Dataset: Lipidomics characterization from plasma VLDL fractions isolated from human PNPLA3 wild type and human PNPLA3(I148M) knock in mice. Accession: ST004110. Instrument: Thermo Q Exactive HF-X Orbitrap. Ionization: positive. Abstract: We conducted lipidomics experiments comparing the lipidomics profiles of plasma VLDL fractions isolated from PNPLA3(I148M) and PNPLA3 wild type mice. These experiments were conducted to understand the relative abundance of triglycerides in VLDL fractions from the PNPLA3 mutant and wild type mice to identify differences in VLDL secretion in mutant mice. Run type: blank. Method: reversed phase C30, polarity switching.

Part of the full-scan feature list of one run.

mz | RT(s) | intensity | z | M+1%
739.704 | 1196 | 3.0e5 | - | -
577.512 | 1196 | 2.9e5 | - | -
740.578 | 1196 | 2.6e5 | - | -
311.144 | 1196 | 2.3e5 | - | -
212.159 | 1196 | 1.9e5 | - | -
730.661 | 1197 | 2.9e5 | - | -
249.155 | 1197 | 2.6e5 | - | -
611.599 | 1197 | 1.9e5 | - | -
575.587 | 1198 | 4.6e5 | - | -
224.831 | 1198 | 2.9e5 | - | -
235.130 | 1198 | 2.6e5 | - | -
707.492 | 1198 | 2.3e5 | - | -
241.129 | 1198 | 2.3e5 | - | -
691.700 | 1198 | 2.2e5 | - | -
227.212 | 1199 | 3.2e5 | - | -
269.197 | 1199 | 2.9e5 | - | -
213.087 | 1199 | 2.8e5 | - | -
739.601 | 1199 | 2.6e5 | - | -
633.580 | 1199 | 2.4e5 | - | -
430.364 | 1199 | 2.1e5 | - | -
761.753 | 1200 | 2.3e5 | - | -
248.124 | 1200 | 2.1e5 | - | -
699.713 | 1200 | 1.9e5 | - | -
645.632 | 1200 | 3.0e5 | - | -
297.167 | 1200 | 2.1e5 | - | -
689.640 | 1202 | 4.8e5 | - | -
1498.411 | 1202 | 4.0e5 | - | -
955.952 | 1202 | 2.9e5 | - | -
615.488 | 1202 | 2.8e5 | - | -
494.477 | 1202 | 2.7e5 | - | -
706.694 | 1202 | 2.4e5 | - | -
255.075 | 1203 | 4.4e5 | - | -
243.145 | 1203 | 3.8e5 | - | -
232.112 | 1203 | 3.8e5 | - | -
226.099 | 1203 | 3.7e5 | - | -
214.130 | 1203 | 3.5e5 | - | -
814.857 | 1203 | 2.4e5 | - | -
628.500 | 1203 | 2.3e5 | - | -
327.177 | 1204 | 2.2e5 | - | -
664.644 | 1204 | 2.1e5 | - | -
567.492 | 1204 | 2.1e5 | - | -
248.187 | 1204 | 1.9e5 | - | -
792.707 | 1207 | 3.7e5 | - | -
255.085 | 1207 | 3.3e5 | - | -
231.159 | 1207 | 3.1e5 | - | -
837.592 | 1207 | 2.6e5 | - | -
757.693 | 1207 | 2.3e5 | - | -
619.642 | 1207 | 1.9e5 | - | -
315.177 | 1207 | 4.4e5 | - | -
381.149 | 1207 | 3.2e5 | - | -
947.912 | 1207 | 2.5e5 | - | -
577.547 | 1207 | 2.2e5 | - | -
219.145 | 1207 | 2.2e5 | - | -
295.212 | 1207 | 1.9e5 | - | -
227.187 | 1208 | 2.6e5 | - | -
670.632 | 1208 | 2.4e5 | - | -
224.829 | 1209 | 2.9e5 | - | -
550.540 | 1209 | 2.8e5 | - | -
202.138 | 1209 | 2.8e5 | - | -
332.149 | 1209 | 2.6e5 | - | -
219.086 | 1209 | 2.2e5 | - | -
707.644 | 1209 | 2.1e5 | - | -
290.234 | 1210 | 3.0e5 | - | -
295.188 | 1210 | 2.8e5 | - | -
611.598 | 1210 | 2.6e5 | - | -
272.970 | 1210 | 2.6e5 | - | -
244.140 | 1210 | 2.4e5 | - | -
204.160 | 1210 | 2.0e5 | - | -
678.664 | 1211 | 2.9e5 | - | -
261.066 | 1211 | 2.6e5 | - | -
293.270 | 1211 | 2.4e5 | - | -
815.815 | 1211 | 2.4e5 | - | -
791.690 | 1211 | 2.3e5 | - | -
221.176 | 1211 | 2.0e5 | - | -
319.284 | 1211 | 1.9e5 | - | -
229.155 | 1212 | 4.1e5 | - | -
571.462 | 1212 | 3.3e5 | - | -
818.724 | 1212 | 3.2e5 | - | -
739.704 | 1212 | 2.7e5 | - | -
734.726 | 1212 | 2.6e5 | - | -
1267.152 | 1213 | 3.5e5 | - | -
289.162 | 1213 | 2.8e5 | - | -
551.522 | 1213 | 2.4e5 | - | -
1272.118 | 1214 | 3.5e5 | 1 | 84
249.155 | 1214 | 2.8e5 | - | -
268.176 | 1214 | 2.3e5 | - | -
287.146 | 1214 | 2.3e5 | - | -
481.444 | 1214 | 2.2e5 | - | -
659.680 | 1214 | 1.9e5 | - | -
211.180 | 1215 | 3.1e5 | - | -
1072.943 | 1215 | 3.0e5 | - | -
680.673 | 1215 | 3.0e5 | - | -
512.301 | 1215 | 2.8e5 | - | -
814.715 | 1215 | 3.9e5 | - | -
400.321 | 1215 | 2.1e5 | - | -
204.117 | 1216 | 2.9e5 | - | -
231.135 | 1216 | 2.6e5 | - | -
858.882 | 1216 | 2.6e5 | - | -
619.641 | 1216 | 2.6e5 | - | -
212.149 | 1216 | 2.5e5 | - | -
313.117 | 1216 | 2.3e5 | - | -
1266.134 | 1217 | 2.4e5 | - | -
1222.106 | 1218 | 3.3e5 | 1 | 93
863.692 | 1219 | 4.4e5 | 1 | 81
760.755 | 1219 | 3.2e5 | - | -
885.675 | 1219 | 2.9e5 | - | -
235.130 | 1219 | 2.8e5 | - | -
567.492 | 1219 | 2.3e5 | - | -
647.674 | 1219 | 2.2e5 | - | -
549.517 | 1219 | 2.2e5 | - | -
269.161 | 1219 | 2.0e5 | - | -
226.951 | 1220 | 3.8e5 | - | -
730.660 | 1220 | 3.2e5 | - | -
311.256 | 1220 | 2.6e5 | - | -
237.133 | 1220 | 2.6e5 | - | -
313.996 | 1220 | 2.4e5 | - | -
699.712 | 1220 | 2.3e5 | - | -
1012.014 | 1221 | 2.4e5 | - | -
309.130 | 1221 | 2.4e5 | - | -
896.771 | 1222 | 2.4e5 | - | -
257.161 | 1222 | 2.1e5 | - | -
549.482 | 1222 | 3.5e5 | - | -
780.709 | 1222 | 3.1e5 | - | -
393.333 | 1222 | 2.8e5 | - | -
631.649 | 1222 | 2.4e5 | - | -
248.135 | 1222 | 2.2e5 | - | -
994.073 | 1222 | 2.0e5 | - | -
1571.373 | 1223 | 3.2e5 | - | -
295.188 | 1223 | 3.0e5 | - | -
325.198 | 1223 | 2.8e5 | - | -
280.097 | 1223 | 2.8e5 | - | -
269.197 | 1223 | 2.7e5 | - | -
212.159 | 1223 | 2.5e5 | - | -
425.366 | 1223 | 2.5e5 | - | -
659.645 | 1224 | 3.1e5 | - | -
953.000 | 1224 | 2.5e5 | - | -
388.254 | 1224 | 2.5e5 | - | -
265.003 | 1224 | 2.2e5 | - | -
280.176 | 1224 | 2.1e5 | - | -
307.249 | 1224 | 1.9e5 | - | -
806.724 | 1225 | 4.0e5 | 1 | 57
475.463 | 1225 | 3.0e5 | - | -
265.202 | 1225 | 2.4e5 | - | -
438.227 | 1225 | 2.0e5 | - | -
745.697 | 1226 | 3.0e5 | - | -
313.162 | 1226 | 2.3e5 | - | -
279.181 | 1226 | 2.2e5 | - | -
224.830 | 1227 | 3.0e5 | - | -
1649.447 | 1227 | 2.9e5 | 1 | 119
345.188 | 1227 | 2.4e5 | - | -
769.692 | 1228 | 3.2e5 | - | -
1647.448 | 1228 | 3.1e5 | - | -
681.594 | 1229 | 3.4e5 | - | -
266.147 | 1229 | 2.3e5 | - | -
814.715 | 1229 | 3.7e5 | 1 | 64
344.228 | 1229 | 3.6e5 | - | -
231.159 | 1229 | 2.9e5 | - | -
241.129 | 1229 | 2.1e5 | - | -
1039.950 | 1230 | 3.3e5 | - | -
1273.123 | 1230 | 3.3e5 | - | -
717.670 | 1230 | 2.8e5 | - | -
248.187 | 1230 | 2.5e5 | - | -
289.162 | 1230 | 2.5e5 | - | -
551.522 | 1230 | 2.4e5 | - | -
406.293 | 1230 | 2.3e5 | - | -
409.198 | 1230 | 2.1e5 | - | -
1267.159 | 1231 | 4.2e5 | 1 | 88
227.100 | 1231 | 3.8e5 | - | -
229.166 | 1231 | 3.6e5 | - | -
855.787 | 1231 | 3.1e5 | - | -
984.986 | 1231 | 2.7e5 | - | -
727.670 | 1231 | 2.6e5 | - | -
269.160 | 1231 | 2.4e5 | - | -
341.193 | 1231 | 2.3e5 | - | -
869.915 | 1231 | 2.3e5 | - | -
268.176 | 1231 | 2.1e5 | - | -
265.238 | 1231 | 2.0e5 | - | -
215.079 | 1232 | 4.6e5 | - | -
494.477 | 1232 | 3.2e5 | - | -
313.996 | 1232 | 2.5e5 | - | -
611.599 | 1232 | 2.5e5 | - | -
240.145 | 1232 | 2.1e5 | - | -
255.181 | 1233 | 3.7e5 | - | -
223.117 | 1233 | 3.1e5 | - | -
579.553 | 1233 | 2.7e5 | - | -
224.828 | 1233 | 2.7e5 | - | -
301.162 | 1233 | 2.6e5 | - | -
1043.030 | 1233 | 2.5e5 | - | -
228.232 | 1233 | 2.4e5 | - | -
489.478 | 1233 | 2.4e5 | - | -
1027.912 | 1233 | 2.3e5 | - | -
267.218 | 1234 | 4.2e5 | - | -
743.678 | 1234 | 3.6e5 | - | -
789.785 | 1234 | 2.8e5 | - | -
408.332 | 1234 | 2.4e5 | - | -
407.335 | 1234 | 1.8e5 | - | -
550.540 | 1235 | 3.3e5 | - | -
203.139 | 1236 | 2.0e5 | - | -
768.709 | 1236 | 3.9e5 | - | -
632.578 | 1236 | 3.9e5 | - | -
